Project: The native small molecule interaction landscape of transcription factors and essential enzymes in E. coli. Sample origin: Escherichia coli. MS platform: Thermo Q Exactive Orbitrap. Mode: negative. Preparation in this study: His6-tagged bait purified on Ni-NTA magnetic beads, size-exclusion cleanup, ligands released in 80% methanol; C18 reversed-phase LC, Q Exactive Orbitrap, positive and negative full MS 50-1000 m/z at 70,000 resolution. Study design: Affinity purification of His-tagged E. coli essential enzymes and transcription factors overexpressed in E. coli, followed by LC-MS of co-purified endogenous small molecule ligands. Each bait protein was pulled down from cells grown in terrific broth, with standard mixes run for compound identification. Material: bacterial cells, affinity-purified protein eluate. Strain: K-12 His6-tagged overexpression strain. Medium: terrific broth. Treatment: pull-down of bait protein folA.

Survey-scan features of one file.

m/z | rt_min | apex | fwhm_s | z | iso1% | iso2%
783.759 | 1.09 | 1.4e6 | 8 | 1 | 15 | -
717.788 | 1.09 | 1.3e6 | 8 | - | - | -
848.758 | 1.09 | 1.2e6 | 6 | - | - | -
529.893 | 1.09 | 1.2e6 | 9 | - | - | -
676.823 | 1.09 | 1.2e6 | 8 | - | - | -
595.865 | 1.09 | 1.1e6 | 7 | - | - | -
335.941 | 1.09 | 1.0e6 | 9 | - | - | -
467.882 | 1.09 | 9.9e5 | 12 | - | - | -
995.687 | 1.09 | 9.8e5 | 7 | - | - | -
310.935 | 1.09 | 9.2e5 | 15 | - | - | -
492.889 | 1.09 | 9.0e5 | 9 | - | - | -
751.259 | 1.09 | 8.5e5 | 8 | 1 | 34 | -
398.922 | 1.09 | 8.4e5 | 9 | - | - | -
533.854 | 1.09 | 8.4e5 | 10 | - | - | -
573.847 | 1.09 | 7.6e5 | 9 | - | - | -
376.906 | 1.09 | 7.4e5 | 15 | - | - | -
718.274 | 1.09 | 7.1e5 | 8 | - | - | -
292.958 | 1.09 | 7.1e5 | 9 | - | - | -
463.921 | 1.09 | 6.8e5 | 8 | - | - | -
635.857 | 1.09 | 6.8e5 | 7 | - | - | -
639.819 | 1.09 | 6.8e5 | 9 | - | - | -
851.747 | 1.09 | 6.7e5 | 8 | - | - | -
441.906 | 1.09 | 6.5e5 | 9 | - | - | -
998.675 | 1.09 | 6.2e5 | 10 | - | - | -
889.723 | 1.09 | 6.1e5 | 8 | - | - | -
771.256 | 1.09 | 6.0e5 | 8 | - | - | -
786.748 | 1.09 | 5.9e5 | 10 | - | - | -
1035.680 | 1.09 | 5.8e5 | 7 | - | - | -
782.788 | 1.09 | 5.7e5 | 6 | - | - | -
804.241 | 1.09 | 5.5e5 | 8 | 2 | 49 | -
698.278 | 1.09 | 5.5e5 | 7 | - | - | -
701.829 | 1.09 | 5.5e5 | 7 | - | - | -
679.811 | 1.09 | 5.4e5 | 9 | - | - | -
1116.637 | 1.09 | 5.0e5 | 14 | - | - | -
333.923 | 1.09 | 4.8e5 | 12 | - | - | -
730.777 | 1.09 | 4.6e5 | 8 | - | - | -
638.846 | 1.09 | 4.5e5 | 8 | - | - | -
954.722 | 1.09 | 4.3e5 | 7 | - | - | -
1142.615 | 1.09 | 4.2e5 | 12 | - | - | -
438.914 | 1.09 | 4.1e5 | 8 | - | - | -
416.899 | 1.09 | 4.0e5 | 19 | - | - | -
824.238 | 1.09 | 4.0e5 | 9 | - | - | -
704.818 | 1.09 | 3.9e5 | 10 | - | - | -
1141.644 | 1.09 | 3.8e5 | 7 | - | - | -
547.870 | 1.09 | 3.7e5 | 7 | - | - | -
957.711 | 1.09 | 3.7e5 | 7 | - | - | -
741.821 | 1.09 | 3.7e5 | 7 | - | - | -
587.863 | 1.09 | 3.6e5 | 7 | - | - | -
759.758 | 1.09 | 3.5e5 | 9 | - | - | -
593.807 | 1.09 | 3.5e5 | 12 | - | - | -
1248.579 | 1.09 | 3.5e5 | 9 | - | - | -
749.761 | 1.09 | 3.4e5 | 8 | - | - | -
707.768 | 1.09 | 3.4e5 | 10 | - | - | -
732.271 | 1.09 | 3.3e5 | 7 | - | - | -
1101.650 | 1.09 | 3.3e5 | 7 | - | - | -
1144.630 | 1.09 | 3.2e5 | 8 | - | - | -
803.754 | 1.09 | 3.2e5 | 7 | - | - | -
744.811 | 1.09 | 3.2e5 | 7 | - | - | -
930.201 | 1.09 | 3.2e5 | 7 | - | - | -
732.091 | 1.09 | 3.1e5 | 9 | - | - | -
807.794 | 1.09 | 3.1e5 | 5 | - | - | -
1098.653 | 1.09 | 3.0e5 | 14 | - | - | -
750.773 | 1.09 | 3.0e5 | 7 | - | - | -
763.277 | 1.09 | 3.0e5 | 5 | - | - | -
706.779 | 1.09 | 3.0e5 | 9 | - | - | -
888.751 | 1.09 | 3.0e5 | 6 | - | - | -
873.377 | 1.09 | 3.0e5 | 10 | 3 | 89 | -
812.740 | 1.09 | 2.9e5 | 8 | - | - | -
785.253 | 1.09 | 2.8e5 | 8 | - | - | -
597.881 | 1.09 | 2.8e5 | 6 | - | - | -
1354.543 | 1.09 | 2.7e5 | 7 | - | - | -
825.225 | 1.09 | 2.6e5 | 12 | - | - | -
1169.640 | 1.09 | 2.6e5 | 6 | - | - | -
1166.652 | 1.09 | 2.6e5 | 6 | - | - | -
817.755 | 1.09 | 2.6e5 | 5 | - | - | -
779.757 | 1.09 | 2.6e5 | 7 | - | - | -
759.796 | 1.09 | 2.6e5 | 7 | - | - | -
865.761 | 1.09 | 2.6e5 | 7 | - | - | -
929.716 | 1.09 | 2.5e5 | 7 | - | - | -
653.835 | 1.09 | 2.5e5 | 7 | - | - | -
1120.630 | 1.09 | 2.5e5 | 8 | - | - | -
964.683 | 1.09 | 2.5e5 | 9 | - | - | -
1288.572 | 1.09 | 2.5e5 | 8 | - | - | -
1082.657 | 1.09 | 2.5e5 | 7 | - | - | -
1063.674 | 1.09 | 2.5e5 | 7 | - | - | -
733.765 | 1.09 | 2.5e5 | 5 | - | - | -
1012.695 | 1.09 | 2.4e5 | 10 | - | - | -
1001.331 | 1.09 | 2.4e5 | 8 | - | - | -
1109.630 | 1.09 | 2.4e5 | 10 | - | - | -
495.877 | 1.09 | 2.3e5 | 8 | - | - | -
931.190 | 1.09 | 2.3e5 | 10 | - | - | -
942.707 | 1.09 | 2.3e5 | 7 | - | - | -
868.752 | 1.09 | 2.3e5 | 7 | - | - | -
983.184 | 1.09 | 2.3e5 | 7 | - | - | -
628.828 | 1.09 | 2.3e5 | 10 | - | - | -
466.910 | 1.09 | 2.3e5 | 6 | - | - | -
878.207 | 1.09 | 2.3e5 | 10 | 2 | 120 | -
1016.170 | 1.09 | 2.2e5 | 7 | - | - | -
810.781 | 1.09 | 2.2e5 | 5 | - | - | -
663.852 | 1.09 | 2.2e5 | 6 | - | - | -
